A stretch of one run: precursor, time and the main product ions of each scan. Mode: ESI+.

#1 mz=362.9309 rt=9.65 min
80.947 6 | 90.978 32 | 108.985 5 | 158.964 33 | 223.066 5 | 226.953 100 | 227.951 12 | 259.163 5 | 337.966 4 | 361.165 18 | 361.241 5 | 361.362 5

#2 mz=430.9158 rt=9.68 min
83.092 13 | 90.976 62 | 155.998 10 | 158.959 28 | 187.005 9 | 226.950 100 | 227.949 12 | 237.076 7 | 244.847 7 | 294.309 10 | 296.900 7 | 311.119 10 | 365.135 8 | 372.189 9 | 428.288 23 | 429.269 18 | 429.320 14 | 429.372 12

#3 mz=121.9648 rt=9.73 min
121.073 10 | 121.089 9 | 121.966 100 | 122.070 20 | 122.104 34

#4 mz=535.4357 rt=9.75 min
236.236 1 | 252.268 11 | 253.278 1 | 256.265 2 | 264.222 2 | 264.269 100 | 265.273 12 | 282.279 16 | 283.280 2 | 502.501 5 | 520.440 2 | 520.509 42 | 521.514 9 | 535.431 1

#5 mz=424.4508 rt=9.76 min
90.978 11 | 112.944 5 | 123.114 4 | 131.129 6 | 139.075 4 | 165.088 4 | 177.081 3 | 183.058 4 | 226.138 7 | 230.276 4 | 275.200 3 | 277.064 5 | 279.155 3 | 290.952 3 | 298.918 4 | 343.092 3 | 363.171 5 | 424.457 100

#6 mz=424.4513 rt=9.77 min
90.976 10 | 97.092 2 | 120.993 3 | 190.900 2 | 200.201 3 | 220.977 2 | 231.988 2 | 247.068 2 | 285.971 2 | 288.095 2 | 298.344 2 | 308.841 2 | 356.244 2 | 363.156 2 | 379.181 2 | 380.914 2 | 385.245 2 | 424.451 100

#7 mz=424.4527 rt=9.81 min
85.024 6 | 90.976 32 | 138.129 5 | 148.011 6 | 158.960 9 | 172.172 13 | 180.164 5 | 190.900 6 | 203.178 5 | 218.923 6 | 226.017 6 | 226.950 8 | 230.200 7 | 292.083 6 | 310.830 7 | 341.238 6 | 367.199 6 | 424.453 100

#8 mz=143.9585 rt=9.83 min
85.038 2 | 85.943 1 | 103.954 1 | 116.955 2 | 116.971 1 | 121.965 100 | 123.971 3 | 131.959 11

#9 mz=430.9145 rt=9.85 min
90.976 16 | 107.971 4 | 138.044 7 | 158.965 11 | 185.115 5 | 191.104 4 | 226.952 100 | 227.058 4 | 243.129 7 | 247.133 5 | 294.937 4 | 295.869 7 | 362.920 10 | 428.307 9 | 428.880 7 | 429.268 16 | 429.328 13 | 429.374 6

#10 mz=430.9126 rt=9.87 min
90.976 24 | 101.066 5 | 158.965 18 | 165.088 6 | 184.888 6 | 226.951 100 | 228.116 5 | 228.962 5 | 249.995 6 | 267.118 5 | 299.103 5 | 351.124 4 | 362.915 5 | 398.302 5 | 429.248 5 | 429.290 15 | 429.327 10 | 429.368 8

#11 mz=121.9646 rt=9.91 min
105.067 4 | 121.966 100

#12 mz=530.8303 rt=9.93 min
83.085 10 | 88.975 8 | 90.975 17 | 158.965 28 | 176.965 7 | 189.015 7 | 197.088 8 | 216.919 6 | 226.951 100 | 272.969 7 | 293.119 6 | 328.906 10 | 359.033 7 | 362.912 13 | 363.155 8 | 379.188 6 | 436.946 10 | 447.975 6

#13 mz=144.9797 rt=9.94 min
117.978 1 | 121.965 100 | 123.962 3 | 131.960 11 | 144.982 38

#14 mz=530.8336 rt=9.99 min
90.975 29 | 126.975 4 | 158.965 23 | 168.044 6 | 190.041 5 | 195.086 6 | 195.972 6 | 226.952 100 | 231.020 6 | 233.151 5 | 258.891 5 | 260.012 5 | 263.971 7 | 279.159 4 | 317.137 5 | 362.926 9 | 435.923 4 | 529.333 8

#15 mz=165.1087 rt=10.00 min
81.043 6 | 83.058 12 | 120.080 17 | 124.087 100 | 148.091 7 | 148.117 10

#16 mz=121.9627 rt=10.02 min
98.949 5 | 103.959 5 | 107.072 9 | 121.965 100

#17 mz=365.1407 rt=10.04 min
90.976 40 | 108.989 6 | 147.014 5 | 158.965 32 | 162.992 3 | 170.026 4 | 223.137 5 | 226.949 44 | 227.957 7 | 272.013 6 | 275.185 4 | 310.155 5 | 322.954 6 | 325.164 4 | 363.095 5 | 363.176 7 | 363.221 5 | 365.136 100

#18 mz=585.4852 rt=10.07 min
135.005 4 | 158.967 3 | 195.967 5 | 226.947 9 | 244.169 3 | 263.961 5 | 283.017 4 | 331.946 7 | 370.251 3 | 414.983 4 | 493.047 6 | 494.910 4 | 496.796 3 | 559.379 5 | 582.364 22 | 582.861 13 | 583.386 11 | 585.490 100

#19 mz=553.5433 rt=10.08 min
133.085 3 | 191.027 4 | 216.919 3 | 237.249 3 | 250.256 5 | 264.267 18 | 265.262 3 | 278.286 3 | 282.260 3 | 296.327 4 | 298.308 3 | 298.350 8 | 502.945 3 | 534.519 6 | 535.538 9 | 550.628 100 | 551.344 5 | 551.631 80

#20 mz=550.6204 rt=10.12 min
80.946 10 | 90.976 13 | 107.972 15 | 133.085 11 | 158.962 14 | 162.996 11 | 264.261 11 | 296.331 13 | 298.345 100 | 299.351 27 | 324.902 11 | 339.159 11 | 357.252 10 | 366.410 11 | 438.854 12 | 512.297 13 | 521.596 11 | 534.521 26

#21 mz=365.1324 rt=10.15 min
85.911 6 | 90.977 68 | 140.968 6 | 158.923 5 | 158.964 35 | 162.991 5 | 177.004 6 | 183.057 6 | 184.893 16 | 221.069 8 | 226.953 66 | 227.955 7 | 257.025 5 | 295.148 8 | 298.851 6 | 317.876 6 | 321.927 6 | 365.133 100

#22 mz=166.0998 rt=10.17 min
120.084 6 | 124.048 2 | 124.087 46 | 125.092 4 | 148.084 8 | 150.112 3 | 166.097 100

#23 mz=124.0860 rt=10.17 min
83.062 2 | 124.086 100

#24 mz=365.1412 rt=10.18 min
90.976 74 | 158.964 39 | 190.018 6 | 215.020 10 | 226.951 84 | 230.009 7 | 235.142 9 | 238.107 9 | 243.094 6 | 263.129 8 | 269.102 8 | 271.190 7 | 294.999 8 | 303.160 8 | 322.962 6 | 323.016 6 | 363.050 7 | 365.137 100

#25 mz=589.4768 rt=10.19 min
90.980 8 | 101.068 8 | 107.952 9 | 119.076 8 | 148.982 8 | 158.968 9 | 163.111 7 | 184.885 11 | 193.095 9 | 216.922 11 | 226.950 18 | 260.956 13 | 321.917 10 | 365.055 8 | 374.000 9 | 420.779 8 | 587.548 100 | 589.475 27

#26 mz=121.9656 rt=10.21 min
83.035 5 | 98.950 7 | 121.965 100

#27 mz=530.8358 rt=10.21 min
90.978 13 | 153.089 6 | 158.963 18 | 170.024 5 | 226.904 5 | 226.951 100 | 231.034 4 | 263.955 8 | 293.133 5 | 295.901 6 | 311.127 5 | 326.962 9 | 345.972 6 | 391.361 7 | 426.079 5 | 436.929 7 | 527.378 5 | 530.840 12

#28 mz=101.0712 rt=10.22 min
100.076 8 | 100.114 11 | 101.070 100 | 101.107 5

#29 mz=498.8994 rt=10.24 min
81.068 7 | 137.051 8 | 158.966 28 | 222.984 10 | 226.950 100 | 295.949 9 | 313.902 7 | 321.131 11 | 338.108 9 | 341.805 9 | 361.016 7 | 362.935 14 | 382.932 7 | 384.950 12 | 496.325 18 | 496.561 8 | 496.830 11 | 497.234 10

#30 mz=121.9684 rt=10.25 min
120.986 8 | 121.965 100 | 122.071 26 | 122.098 55

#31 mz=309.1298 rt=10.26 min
90.973 8 | 107.913 13 | 134.997 6 | 151.013 10 | 172.933 5 | 174.911 8 | 193.980 7 | 223.093 5 | 235.144 5 | 237.116 7 | 240.969 6 | 242.844 6 | 243.274 5 | 268.307 7 | 307.103 6 | 309.131 100

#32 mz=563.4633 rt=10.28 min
90.977 11 | 158.966 6 | 186.125 6 | 226.951 20 | 264.259 5 | 282.281 7 | 294.941 7 | 375.097 6 | 427.039 6 | 440.001 5 | 519.958 5 | 559.931 5 | 560.384 16 | 560.533 28 | 561.324 31 | 561.382 20 | 561.510 5 | 563.463 100

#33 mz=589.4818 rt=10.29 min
101.095 4 | 201.868 5 | 210.028 5 | 225.071 6 | 226.950 7 | 306.278 5 | 323.138 7 | 401.286 5 | 453.854 5 | 470.913 6 | 481.911 6 | 567.371 7 | 570.961 5 | 581.971 6 | 587.091 5 | 587.553 100 | 587.934 5 | 589.479 78

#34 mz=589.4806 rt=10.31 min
218.082 7 | 226.946 13 | 235.962 7 | 305.987 9 | 310.321 8 | 319.045 7 | 322.991 7 | 331.186 7 | 352.904 8 | 429.336 8 | 454.945 7 | 457.008 11 | 522.021 8 | 573.000 9 | 582.157 7 | 587.441 13 | 587.543 74 | 589.481 100

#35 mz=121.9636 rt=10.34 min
82.048 10 | 121.967 100

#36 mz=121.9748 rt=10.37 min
96.942 72 | 103.952 100

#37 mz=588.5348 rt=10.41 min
78.884 7 | 90.979 14 | 123.043 7 | 150.997 7 | 156.096 8 | 183.838 7 | 216.921 7 | 320.860 7 | 331.940 7 | 420.175 7 | 423.062 7 | 451.041 9 | 522.893 8 | 569.485 7 | 585.491 9 | 586.404 8 | 586.580 10 | 588.541 100

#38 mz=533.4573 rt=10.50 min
90.973 7 | 158.964 15 | 223.169 7 | 226.952 100 | 227.957 20 | 228.955 13 | 279.122 6 | 282.280 53 | 283.289 15 | 294.938 7 | 396.991 9 | 400.970 7 | 424.962 7 | 498.381 10 | 528.508 7 | 531.325 8 | 531.392 20 | 533.453 50

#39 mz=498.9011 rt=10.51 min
90.978 21 | 102.086 9 | 158.964 34 | 180.960 9 | 195.091 6 | 195.117 7 | 226.952 100 | 227.950 12 | 230.985 6 | 294.936 6 | 325.152 7 | 361.231 6 | 362.926 8 | 430.389 10 | 431.100 11 | 457.333 7 | 496.344 7 | 497.271 11

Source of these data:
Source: Homo sapiens
Acquired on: impact
Run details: clinical group: healthy; method: C18 reverse phase, ESI positive, Maxis Impact HD; material: feces; time: day 6; extract: ethanol-water (9:1)
Title: Malawi Legume Study
